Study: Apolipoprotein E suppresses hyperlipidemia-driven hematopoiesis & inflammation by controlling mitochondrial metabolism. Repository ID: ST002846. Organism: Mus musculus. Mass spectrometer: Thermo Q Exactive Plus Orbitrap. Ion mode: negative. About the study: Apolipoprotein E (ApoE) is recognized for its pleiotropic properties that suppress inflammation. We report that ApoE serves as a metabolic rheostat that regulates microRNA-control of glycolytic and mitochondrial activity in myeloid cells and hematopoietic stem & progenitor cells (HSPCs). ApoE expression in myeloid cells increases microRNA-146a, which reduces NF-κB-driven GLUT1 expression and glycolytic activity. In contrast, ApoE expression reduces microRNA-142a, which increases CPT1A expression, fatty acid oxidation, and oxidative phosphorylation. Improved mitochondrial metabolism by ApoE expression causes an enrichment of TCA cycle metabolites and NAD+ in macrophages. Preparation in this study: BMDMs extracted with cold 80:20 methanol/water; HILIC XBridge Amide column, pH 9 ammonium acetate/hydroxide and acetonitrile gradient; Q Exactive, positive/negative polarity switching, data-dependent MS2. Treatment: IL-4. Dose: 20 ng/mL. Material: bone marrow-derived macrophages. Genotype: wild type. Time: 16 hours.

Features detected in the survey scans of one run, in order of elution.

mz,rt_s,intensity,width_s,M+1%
327.9988,763,1.1e5,12,-
311.9771,763,9.6e4,10,-
351.9701,763,8.8e4,12,-
403.0550,763,8.7e4,7,-
246.0733,763,8.4e4,8,-
233.0078,763,7.8e4,8,-
209.0305,763,7.1e4,22,-
136.9178,763,6.3e4,8,-
205.0720,763,6.3e4,17,-
242.9784,763,6.2e4,7,-
249.9828,763,6.0e4,12,-
174.5498,763,5.9e4,7,-
80.9636,763,5.5e4,8,-
217.0355,765,1.1e6,15,10
175.0314,765,7.7e5,10,-
175.2664,765,3.6e5,10,-
171.0303,765,3.3e5,12,-
329.9882,765,3.3e5,13,-
158.9393,765,2.8e5,24,-
175.0355,765,2.6e5,10,-
174.9639,765,2.4e5,10,-
210.3460,765,2.1e5,13,-
127.0403,765,2.0e5,12,-
175.0375,765,1.9e5,8,-
365.0642,765,1.8e5,10,-
174.9982,765,1.7e5,8,-
255.0184,765,1.7e5,18,-
193.0352,765,1.4e5,12,-
87.0453,765,1.3e5,12,-
209.9935,765,1.0e5,10,-
292.0193,765,9.4e4,12,-
98.9722,765,7.6e4,64,-
175.5018,765,7.0e4,7,-
248.0497,765,5.9e4,8,-
289.9696,765,5.3e4,12,-
205.0356,766,1.2e6,15,10
115.0038,766,8.2e5,25,-
231.0149,766,5.7e5,8,-
129.0196,766,5.7e5,12,-
212.9714,766,5.4e5,7,-
189.0516,766,5.2e5,10,-
173.0094,766,3.3e5,12,-
291.0837,766,2.8e5,7,-
249.0617,766,2.2e5,10,-
177.0406,766,2.0e5,18,-
174.9475,766,1.7e5,32,-
306.0769,766,1.5e5,29,-
191.0562,766,1.4e5,17,-
189.0773,766,1.4e5,10,-
189.0318,766,1.3e5,8,-
263.0411,766,9.9e4,8,-
396.0177,766,9.8e4,12,-
343.9730,766,9.4e4,15,-
139.0403,766,6.1e4,8,-
269.9845,766,5.6e4,7,-
207.0516,766,5.6e4,8,-
132.0305,768,8.1e5,12,-
233.0668,768,7.1e5,12,-
173.0459,768,5.5e5,8,-
136.8918,768,4.3e5,8,-
275.0775,768,1.4e5,27,-
263.0776,768,1.2e5,10,-
282.0204,768,1.2e5,12,-
387.0462,768,7.3e4,10,-
411.9916,768,6.3e4,12,-
307.1149,768,5.6e4,15,-
219.0512,770,1.2e6,8,7
203.0564,770,7.4e5,8,-
587.0314,770,3.8e5,12,-
236.0307,770,2.3e5,15,-
125.9004,770,2.0e5,51,-
135.8949,770,1.7e5,7,-
99.0087,770,1.6e5,8,-
195.9059,770,1.4e5,10,-
113.0488,770,9.9e4,39,-
122.0250,770,9.8e4,91,-
603.0051,770,6.6e4,10,-
329.0309,771,2.5e5,12,-
313.0529,771,1.1e5,15,-
164.0118,771,1.1e5,13,-
154.9950,771,9.1e4,13,-
127.9966,771,5.4e4,64,-
116.9287,773,9.3e5,12,-
141.0126,773,3.2e5,24,-
322.0452,773,2.2e5,13,-
289.0681,773,1.6e5,13,-
141.0069,773,8.5e4,10,-
112.0479,773,5.5e4,36,-
119.0307,775,8.8e4,144,-
215.0330,775,6.2e4,47,-
198.9756,775,5.7e4,27,-
305.0235,776,2.4e5,24,-
328.9594,776,1.9e5,17,18
354.9851,776,5.9e4,44,-
387.0268,776,4.8e4,19,-
132.9533,778,2.6e5,17,-
140.9726,778,1.6e5,22,-
140.9555,778,1.5e5,32,-
293.0289,778,1.3e5,12,-
134.9502,778,1.2e5,17,-
251.9807,778,1.1e5,17,-
190.9706,778,1.0e5,25,-
320.9971,778,8.9e4,19,-
192.9677,778,7.3e4,17,-
141.0295,778,6.1e4,47,-
141.0371,780,8.2e4,24,-
119.9470,780,7.4e4,20,-
141.0113,782,4.3e5,44,-
124.9995,782,7.6e4,37,-
122.0248,782,7.2e4,12,-
373.0304,782,5.0e4,15,-
319.9925,783,1.0e5,25,-
259.9708,783,7.0e4,19,-
270.8986,783,6.4e4,56,-
326.0004,783,4.8e4,29,-
61.9883,785,1.2e6,10,-
233.0305,785,2.9e5,10,-
304.0184,785,2.6e5,24,-
197.9706,785,2.2e5,22,-
175.0614,785,1.5e5,14,-
141.0626,785,1.4e5,39,-
175.9887,785,1.4e5,15,-
154.0624,785,1.3e5,39,-
140.0036,785,1.1e5,12,-
362.0514,785,1.0e5,14,-
225.0041,785,7.3e4,8,-
210.9919,785,7.0e4,8,-
400.9906,785,6.5e4,14,-
140.0210,785,6.2e4,13,-
300.5420,785,5.7e4,7,-
351.0483,785,5.7e4,10,-
282.0237,785,4.8e4,20,-
65.0145,787,1.2e6,15,-
237.9890,787,5.3e5,20,-
142.0164,787,2.7e5,17,-
140.0177,787,2.4e5,15,-
140.0166,787,1.9e5,17,-
295.9667,787,1.1e5,17,-
140.0568,787,1.0e5,14,-
87.0454,787,1.0e5,10,-
140.0751,787,9.7e4,22,-
217.0356,787,8.6e4,15,-
133.0197,787,6.1e4,20,-
298.0013,787,4.9e4,25,-
213.9446,787,4.8e4,17,-
281.0312,788,1.0e6,14,4
191.0200,788,9.8e5,8,-
217.9893,788,8.5e5,17,-
303.0132,788,4.1e5,15,-
145.0145,788,1.8e5,17,-
235.0461,788,1.5e5,12,-
242.0256,788,1.3e5,17,-
385.0166,788,1.1e5,14,-
318.9874,788,9.6e4,14,-
444.0331,788,7.5e4,12,-
199.9678,788,7.2e4,24,-
250.0391,788,5.8e4,7,-
466.0147,788,5.0e4,10,-
134.0179,790,3.5e5,20,-
140.0077,790,2.3e5,8,-
588.0768,790,2.1e5,10,-
163.0250,790,1.9e5,19,-
304.0612,790,1.6e5,8,-
187.0251,790,1.3e5,10,-
139.8388,790,1.2e5,12,-
139.9513,790,1.1e5,8,-
149.0092,790,1.1e5,17,-
395.0888,790,9.2e4,10,-
133.1745,790,5.1e4,15,-
140.0065,792,2.4e5,17,-
249.0619,792,2.0e5,8,-
166.9753,792,1.9e5,10,-
139.9496,792,1.1e5,19,-
290.9679,792,1.1e5,10,-
247.0462,792,8.5e4,13,-
133.0104,792,6.0e4,12,-
219.9857,792,5.0e4,14,-
235.9999,792,4.9e4,14,-
448.0048,793,2.4e5,19,18
190.0359,793,1.6e5,10,-
139.9665,793,6.5e4,20,-
89.0219,793,6.2e4,37,-
589.0253,793,5.3e4,13,-
272.8834,795,1.0e5,58,-
140.9984,795,1.0e5,29,-
508.0265,795,7.7e4,15,-
195.0513,795,5.4e4,41,-
141.7990,795,5.4e4,32,-
143.0349,797,3.2e5,12,-
132.9543,797,2.3e5,27,-
103.0037,797,2.1e5,20,-
289.0333,797,1.3e5,12,-
261.0381,797,1.2e5,14,-
122.0249,797,9.1e4,29,-
99.0452,797,8.8e4,12,-
275.0886,797,6.0e4,12,-
463.9787,797,5.6e4,19,-
116.9287,798,7.9e5,8,-
184.9859,798,2.8e5,15,-
259.0226,798,2.1e5,20,-
